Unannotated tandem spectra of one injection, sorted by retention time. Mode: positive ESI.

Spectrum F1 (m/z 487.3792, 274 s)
strong (>30%): 427.0145 445.0258
medium (5-30%): 59.0632 133.1060 146.8767 147.0197 147.1170 195.0350 215.0837 232.9836 247.0669 324.9041 427.2612 427.3524 445.3594 445.3826 469.3473
weak (<5%): 165.0882 250.9980

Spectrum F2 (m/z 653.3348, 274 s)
strong (>30%): 653.3367
medium (5-30%): 353.1874 447.1667 447.1828
weak (<5%): 180.9766 189.0248 241.0651 361.1054 369.1999 383.2076 391.1068 439.1466 488.9011 651.2852

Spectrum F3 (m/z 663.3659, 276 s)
strong (>30%): 663.3669
medium (5-30%): 59.0632 605.3287
weak (<5%): 59.0744

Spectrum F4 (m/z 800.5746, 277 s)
strong (>30%): 782.5656 800.5727
medium (5-30%): 184.0727
weak (<5%): 195.0381

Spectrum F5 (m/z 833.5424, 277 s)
strong (>30%): 417.1596 833.5435
medium (5-30%): 184.0741 219.1763 498.2202 524.2676 592.2584 592.2748 704.3823 725.4332 773.3557 773.4957 782.5611
weak (<5%): 213.0868 271.2039

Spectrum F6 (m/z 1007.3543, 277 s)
strong (>30%): 895.2320 1007.3579
medium (5-30%): 951.2950
weak (<5%): 479.0807

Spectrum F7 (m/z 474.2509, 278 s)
strong (>30%): 418.1626
medium (5-30%): 147.0206 362.1012 417.1585
weak (<5%): 147.1180 148.0245 148.1212 165.0320 210.9928 229.0051 305.0330 306.0402 361.0951 362.1945

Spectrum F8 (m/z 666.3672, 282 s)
strong (>30%): 621.3096 666.3671
medium (5-30%): 509.1841 565.2479
weak (<5%): 223.0532 335.1779 433.1532 453.1230

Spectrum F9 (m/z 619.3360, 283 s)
strong (>30%): 431.1317 431.1566 431.1737 509.1817 565.2540

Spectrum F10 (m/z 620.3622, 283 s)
strong (>30%): 335.1775 415.1420 453.1289 509.1883 565.2499
medium (5-30%): 215.1452 223.0499 226.9843 271.2075 271.2205 279.1194 297.1259 397.0670 433.1593 493.1496 510.1956 549.2175 560.3309 605.2840
weak (<5%): 175.0167 243.1795 263.0911

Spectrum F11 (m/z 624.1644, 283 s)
strong (>30%): 455.1280 510.1878 511.1923 512.1949 567.2543 568.2557
medium (5-30%): 147.1190 214.1705 215.1420 223.0512 224.0554 225.0589 271.2024 272.2118 273.2135 279.1155 280.1265 281.1212 335.1784 336.1819 337.1877 379.0992 397.0681 399.0591 435.1567 454.1291 565.2521 566.2472

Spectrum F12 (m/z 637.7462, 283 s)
strong (>30%): 621.3097
medium (5-30%): 509.1862 565.2487
weak (<5%): 223.0488 271.2050 279.1167 297.1359 335.1760 453.1195 619.3425 622.3063

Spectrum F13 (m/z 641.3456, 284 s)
strong (>30%): 624.3193
medium (5-30%): 511.1912 512.1932 568.2560 623.3163 641.3446
weak (<5%): 224.0552 280.1188 337.1868 455.1281 456.1338 510.1971 567.2537

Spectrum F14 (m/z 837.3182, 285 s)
strong (>30%): 643.2914 837.3206
medium (5-30%): 217.0178

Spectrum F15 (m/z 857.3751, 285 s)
strong (>30%): 195.0361 237.0835 857.3782
medium (5-30%): 116.9678
weak (<5%): 643.3072

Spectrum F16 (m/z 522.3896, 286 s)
strong (>30%): 350.3767 522.3885
medium (5-30%): 368.3862 487.3760 504.3773
weak (<5%): 155.0173 184.0745 341.0183 350.4130 400.9799 445.3781 448.3495

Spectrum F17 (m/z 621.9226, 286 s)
strong (>30%): 509.1859 565.2481
medium (5-30%): 215.1440 223.0520 271.2069 279.1150 335.1787 397.0598 433.1539 453.1219 510.1879 566.2520
weak (<5%): 159.0810 205.0402 213.1624 241.0612 241.1954 243.1760 244.9979 297.1244 321.0290 336.1783 377.0875 454.1284

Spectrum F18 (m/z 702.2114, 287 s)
strong (>30%): 355.0704 371.1004 429.0888 445.1209 702.2125
medium (5-30%): 223.0643 266.9996 281.0512 297.0830 341.0187 667.1727
weak (<5%): 73.0499 147.0653 149.0447 207.0325 221.0840 299.0636 315.0938 359.0312 415.0333 463.1335 503.1075 519.1351 651.1436 685.1913

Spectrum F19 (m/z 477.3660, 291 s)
strong (>30%): 59.0654 477.3627
medium (5-30%): 165.0363 193.1252 195.0297 195.0448 394.2185 416.9486 417.0078 417.3347 459.3402

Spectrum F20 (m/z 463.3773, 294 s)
strong (>30%): 445.3712 463.3744
medium (5-30%): 125.0633 167.0831 195.0367 403.3658
weak (<5%): 127.0414 137.0584 167.0703 428.3493

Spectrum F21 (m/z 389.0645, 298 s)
strong (>30%): 116.9687 195.0364
medium (5-30%): 371.0535 389.0651
weak (<5%): 134.9780 152.9889 329.0054

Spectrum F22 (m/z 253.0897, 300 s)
strong (>30%): 59.0639 116.9689 195.0362
medium (5-30%): 253.0873
weak (<5%): 88.9379 114.9517 134.9775 152.9895

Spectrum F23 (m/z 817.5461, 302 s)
strong (>30%): 688.3938 817.5507
medium (5-30%): 163.1105 219.1739 364.1830 470.2255 526.2920 632.3330 744.4547 800.5127
weak (<5%): 179.1072 184.0744 195.0341 346.1765 452.2220 503.2909 514.4667 576.2706 582.3460 582.3838 638.4317 697.5276 713.4911 757.5323

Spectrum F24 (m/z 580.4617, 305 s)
strong (>30%): 580.4650
medium (5-30%): 356.1310
weak (<5%): 104.1080 184.0739

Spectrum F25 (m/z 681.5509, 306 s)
strong (>30%): 622.4792 681.5531
medium (5-30%): 184.0736 498.4826 509.1926 565.2521 621.3080
weak (<5%): 86.1143 181.0274 185.0809 223.0522 271.2041 335.1778 387.2008 433.1497 453.1209 468.4731 492.4689 507.5648 565.2739 621.3479 639.3275 639.3488

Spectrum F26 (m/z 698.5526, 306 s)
strong (>30%): 515.4628 639.4544
medium (5-30%): 514.4597 638.4487
weak (<5%): 146.9820

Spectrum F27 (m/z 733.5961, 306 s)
strong (>30%): 184.0733 675.5424
medium (5-30%): 733.5860

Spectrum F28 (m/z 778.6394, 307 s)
strong (>30%): 778.6459
medium (5-30%): 104.1091 184.0737
weak (<5%): 86.0979 416.1845 654.4224 697.5173 743.6144 773.5283 776.1178

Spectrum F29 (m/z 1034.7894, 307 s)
strong (>30%): 697.5241 1034.7938
medium (5-30%): 514.4648 638.4542 1031.7766
weak (<5%): 675.5433

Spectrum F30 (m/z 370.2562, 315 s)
strong (>30%): 162.9462 361.2544 370.2596
medium (5-30%): 118.9179 136.9311 222.0211 262.2591
weak (<5%): 55.0634 79.0554 93.0770 184.0728 222.0352 240.0293 294.2092

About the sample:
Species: Homo sapiens
Material: plasma
Method: QTOF positive mode
Dataset: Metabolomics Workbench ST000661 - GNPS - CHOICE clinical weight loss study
